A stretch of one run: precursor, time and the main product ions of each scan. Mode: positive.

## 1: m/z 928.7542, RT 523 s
```
293.210 = 78
575.498 = 105
577.514 = 69
601.513 = 267
629.473 = 475
631.488 = 365
637.480 = 36
893.715 = 146
911.727 = 149
928.752 = 999
```

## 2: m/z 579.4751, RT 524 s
```
165.093 = 23
215.176 = 69
367.329 = 91
369.354 = 158
383.325 = 23
395.341 = 71
561.463 = 430
561.485 = 196
579.473 = 999
```

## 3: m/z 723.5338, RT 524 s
```
301.217 = 41
319.227 = 45
369.351 = 827
370.355 = 999
670.560 = 51
688.570 = 126
706.579 = 67
```

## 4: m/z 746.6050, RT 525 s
```
161.132 = 46
369.350 = 999
370.356 = 47
711.567 = 55
746.601 = 580
```

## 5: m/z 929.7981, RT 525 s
```
293.211 = 219
576.503 = 182
601.515 = 295
602.519 = 574
629.474 = 537
630.477 = 999
631.489 = 395
632.493 = 856
894.722 = 325
912.729 = 452
```

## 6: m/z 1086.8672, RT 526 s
```
293.211 = 140
311.221 = 201
369.351 = 999
391.284 = 45
679.560 = 357
696.587 = 618
1086.863 = 356
```

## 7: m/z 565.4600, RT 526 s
```
81.073 = 101
81.077 = 61
197.112 = 95
259.233 = 109
316.231 = 40
369.351 = 999
397.375 = 135
397.399 = 90
547.497 = 211
```

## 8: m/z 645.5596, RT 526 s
```
147.118 = 16
287.272 = 13
345.157 = 13
365.333 = 16
367.335 = 29
369.348 = 255
383.293 = 14
437.338 = 18
439.280 = 36
645.559 = 999
```

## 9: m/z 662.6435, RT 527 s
```
250.249 = 43
262.252 = 234
264.267 = 110
369.347 = 65
626.616 = 96
644.628 = 999
662.639 = 242
```

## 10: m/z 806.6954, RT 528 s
```
102.129 = 199
184.073 = 19
369.348 = 14
505.387 = 29
507.407 = 38
519.400 = 11
533.418 = 23
771.661 = 12
789.653 = 52
806.692 = 999
```

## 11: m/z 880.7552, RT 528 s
```
277.215 = 24
467.369 = 26
507.404 = 38
551.500 = 218
589.477 = 352
607.486 = 21
721.592 = 133
845.718 = 193
863.678 = 22
880.751 = 999
```

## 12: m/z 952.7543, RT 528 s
```
575.498 = 257
577.512 = 28
601.514 = 70
655.488 = 50
661.477 = 30
679.492 = 73
899.698 = 36
917.717 = 118
935.721 = 66
952.750 = 999
```

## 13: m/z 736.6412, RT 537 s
```
369.351 = 219
383.366 = 999
701.579 = 87
719.577 = 72
```

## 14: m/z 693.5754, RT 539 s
```
293.206 = 53
307.224 = 64
311.222 = 28
325.235 = 125
369.348 = 65
370.344 = 36
370.372 = 21
383.366 = 209
658.563 = 28
693.578 = 999
```

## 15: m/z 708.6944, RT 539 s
```
59.064 = 111
367.334 = 71
368.340 = 136
369.344 = 114
370.354 = 32
371.356 = 38
411.358 = 47
632.636 = 38
691.594 = 37
708.694 = 999
```

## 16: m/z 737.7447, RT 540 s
```
59.063 = 78
88.114 = 381
369.351 = 79
370.355 = 81
383.367 = 138
384.369 = 185
632.631 = 248
650.643 = 91
702.579 = 49
737.744 = 999
```

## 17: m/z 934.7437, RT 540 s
```
589.480 = 233
604.536 = 164
605.541 = 172
613.476 = 158
615.495 = 202
617.503 = 196
623.501 = 143
881.743 = 130
899.750 = 657
917.713 = 999
```

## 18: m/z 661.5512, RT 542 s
```
147.116 = 34
293.209 = 35
360.356 = 41
367.331 = 60
369.349 = 754
381.317 = 108
383.330 = 321
626.609 = 206
647.459 = 148
661.552 = 999
```

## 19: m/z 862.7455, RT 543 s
```
261.221 = 73
545.453 = 55
549.483 = 232
571.472 = 152
573.483 = 123
599.500 = 67
809.695 = 94
827.707 = 999
845.710 = 80
862.739 = 619
```

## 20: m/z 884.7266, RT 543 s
```
277.215 = 82
573.484 = 147
575.500 = 183
587.463 = 117
589.481 = 167
611.463 = 338
613.479 = 83
849.701 = 40
867.702 = 999
884.720 = 768
```

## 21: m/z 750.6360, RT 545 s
```
88.114 = 236
369.350 = 215
397.382 = 999
701.541 = 78
709.375 = 415
715.600 = 72
```

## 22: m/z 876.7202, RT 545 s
```
261.220 = 60
369.347 = 41
549.490 = 38
559.467 = 106
563.501 = 136
599.501 = 149
823.705 = 59
841.721 = 889
876.725 = 999
```

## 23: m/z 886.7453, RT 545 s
```
549.484 = 111
575.501 = 253
577.511 = 80
589.478 = 240
595.467 = 86
613.477 = 207
615.496 = 95
851.704 = 760
869.712 = 593
886.739 = 999
```

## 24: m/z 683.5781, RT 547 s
```
367.335 = 651
368.339 = 999
369.350 = 347
370.353 = 586
371.358 = 122
381.350 = 99
383.365 = 64
386.346 = 67
648.574 = 371
683.578 = 545
```

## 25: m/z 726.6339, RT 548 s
```
369.350 = 336
397.382 = 999
398.386 = 186
399.390 = 109
673.588 = 40
691.600 = 110
709.605 = 62
726.628 = 604
```

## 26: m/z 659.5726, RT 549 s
```
147.119 = 145
175.149 = 148
243.218 = 97
369.355 = 419
379.331 = 97
381.351 = 254
383.360 = 97
397.380 = 245
624.556 = 93
659.568 = 999
```

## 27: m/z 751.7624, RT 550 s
```
88.114 = 464
365.152 = 145
369.347 = 214
370.353 = 315
397.382 = 247
398.386 = 427
646.640 = 96
733.621 = 85
734.606 = 95
751.760 = 999
```

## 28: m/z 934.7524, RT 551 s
```
575.503 = 455
589.483 = 159
605.547 = 503
615.496 = 541
617.509 = 389
643.523 = 165
661.480 = 247
775.640 = 364
899.768 = 742
917.717 = 999
```

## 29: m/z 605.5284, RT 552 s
```
161.134 = 35
237.185 = 67
317.251 = 35
367.339 = 38
369.349 = 573
441.301 = 66
463.347 = 34
569.442 = 113
587.439 = 47
605.534 = 999
```

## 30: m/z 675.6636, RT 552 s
```
360.350 = 309
640.624 = 999
675.660 = 154
```

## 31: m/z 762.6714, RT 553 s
```
74.098 = 89
102.129 = 60
184.073 = 153
369.348 = 43
370.339 = 13
577.509 = 21
680.610 = 25
680.635 = 16
702.564 = 18
762.665 = 999
```

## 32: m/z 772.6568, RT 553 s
```
88.114 = 137
184.072 = 47
369.353 = 70
370.349 = 11
622.618 = 11
671.569 = 12
737.654 = 27
770.186 = 9
770.286 = 12
772.651 = 999
```

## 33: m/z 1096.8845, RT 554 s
```
303.231 = 83
367.334 = 83
369.350 = 999
391.283 = 91
671.571 = 515
706.607 = 397
1096.878 = 260
```

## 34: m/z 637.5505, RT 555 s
```
175.148 = 43
269.203 = 70
269.215 = 58
369.349 = 727
381.317 = 64
383.327 = 999
637.544 = 43
```

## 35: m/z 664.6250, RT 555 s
```
367.334 = 77
369.351 = 999
383.329 = 241
384.334 = 350
647.570 = 173
```

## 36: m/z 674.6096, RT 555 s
```
359.345 = 170
370.355 = 62
371.358 = 64
639.619 = 999
```

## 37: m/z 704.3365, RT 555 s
```
301.216 = 57
319.226 = 189
365.317 = 44
369.351 = 999
370.353 = 62
383.331 = 99
687.566 = 349
```

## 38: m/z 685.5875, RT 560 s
```
303.230 = 73
317.211 = 77
367.336 = 75
368.340 = 214
369.347 = 656
370.353 = 978
371.358 = 999
372.361 = 446
383.367 = 781
650.583 = 536
```

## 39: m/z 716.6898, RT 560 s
```
59.064 = 197
317.212 = 52
319.228 = 33
369.349 = 122
370.353 = 27
381.351 = 129
383.366 = 163
699.508 = 28
699.573 = 256
716.688 = 999
```

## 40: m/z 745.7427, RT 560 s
```
59.063 = 283
88.113 = 708
369.351 = 46
370.352 = 40
383.366 = 82
384.373 = 84
685.561 = 47
710.595 = 30
745.738 = 999
```

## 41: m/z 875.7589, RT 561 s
```
277.216 = 71
563.499 = 67
564.506 = 117
575.465 = 85
576.469 = 144
602.489 = 65
615.495 = 91
616.498 = 226
788.605 = 54
858.722 = 999
```

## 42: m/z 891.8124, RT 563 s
```
261.220 = 46
573.484 = 59
574.489 = 105
577.515 = 96
578.519 = 179
599.497 = 84
600.502 = 197
838.723 = 113
856.739 = 999
874.740 = 69
```

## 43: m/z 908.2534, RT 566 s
```
355.071 = 106
369.345 = 42
429.083 = 78
431.086 = 77
579.514 = 39
580.536 = 39
872.772 = 48
873.713 = 56
889.771 = 41
908.252 = 999
```

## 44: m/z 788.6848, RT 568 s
```
102.129 = 263
184.074 = 45
489.391 = 14
491.407 = 22
515.407 = 26
575.499 = 18
601.522 = 12
788.682 = 999
```

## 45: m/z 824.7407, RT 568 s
```
264.268 = 250
282.275 = 40
369.351 = 195
502.493 = 59
520.506 = 999
764.552 = 157
806.732 = 212
```

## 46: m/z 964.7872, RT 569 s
```
309.222 = 34
601.514 = 25
603.530 = 342
627.532 = 20
647.499 = 55
665.504 = 33
929.749 = 436
947.760 = 159
964.780 = 999
```

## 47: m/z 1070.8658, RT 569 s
```
277.216 = 79
295.226 = 415
369.351 = 570
663.567 = 999
680.592 = 149
1070.865 = 255
```

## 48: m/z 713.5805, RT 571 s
```
345.239 = 35
369.352 = 129
370.356 = 146
398.380 = 17
439.382 = 21
440.377 = 25
468.410 = 24
496.443 = 42
664.552 = 17
713.582 = 999
```

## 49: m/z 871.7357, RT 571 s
```
277.216 = 128
577.518 = 252
589.480 = 253
615.494 = 436
784.579 = 19
871.728 = 999
```

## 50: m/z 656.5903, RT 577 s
```
325.289 = 50
365.320 = 329
369.351 = 292
383.330 = 999
639.568 = 68
656.593 = 608
```

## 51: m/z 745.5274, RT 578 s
```
59.063 = 41
341.209 = 141
687.563 = 56
709.547 = 815
745.522 = 999
```

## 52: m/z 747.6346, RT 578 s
```
59.064 = 61
341.207 = 43
369.350 = 11
687.559 = 13
709.549 = 191
711.551 = 79
745.231 = 8
747.633 = 999
```

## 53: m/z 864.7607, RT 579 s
```
369.352 = 34
549.481 = 64
551.498 = 128
565.477 = 43
573.484 = 44
577.515 = 107
591.494 = 326
593.506 = 33
847.733 = 185
864.757 = 999
```

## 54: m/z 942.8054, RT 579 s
```
577.518 = 71
603.530 = 117
605.546 = 635
623.500 = 81
625.511 = 110
643.523 = 45
651.532 = 91
907.767 = 919
925.774 = 165
942.803 = 999
```

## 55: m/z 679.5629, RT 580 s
```
199.078 = 211
241.086 = 330
295.226 = 196
297.146 = 400
353.210 = 612
369.349 = 316
384.374 = 185
397.347 = 660
567.437 = 490
623.495 = 999
```

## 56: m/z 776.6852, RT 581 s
```
88.114 = 136
264.268 = 40
369.354 = 33
370.359 = 19
502.492 = 27
520.506 = 144
686.553 = 17
758.708 = 15
758.742 = 36
776.684 = 999
```

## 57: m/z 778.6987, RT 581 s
```
88.114 = 114
221.048 = 22
237.043 = 20
473.328 = 25
481.430 = 24
491.340 = 32
519.442 = 21
743.619 = 183
761.632 = 47
778.699 = 999
```

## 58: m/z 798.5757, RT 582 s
```
149.023 = 163
167.035 = 57
279.159 = 65
391.284 = 999
780.529 = 67
```

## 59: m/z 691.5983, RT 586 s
```
277.216 = 135
295.227 = 298
397.382 = 999
691.595 = 585
```

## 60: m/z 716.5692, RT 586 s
```
369.350 = 999
397.380 = 80
398.385 = 119
670.559 = 132
716.571 = 698
```

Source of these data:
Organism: Rattus norvegicus
Sample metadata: treatment: caloric restriction 40%; genotype: high capacity runner; time: 52 weeks of diet; feeding state: Fast; material: plasma; method: reversed phase LC-QTOF
Study: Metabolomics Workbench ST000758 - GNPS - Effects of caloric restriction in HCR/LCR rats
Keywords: Metabolomics Workbench, ST000758, MS analysis
Accession: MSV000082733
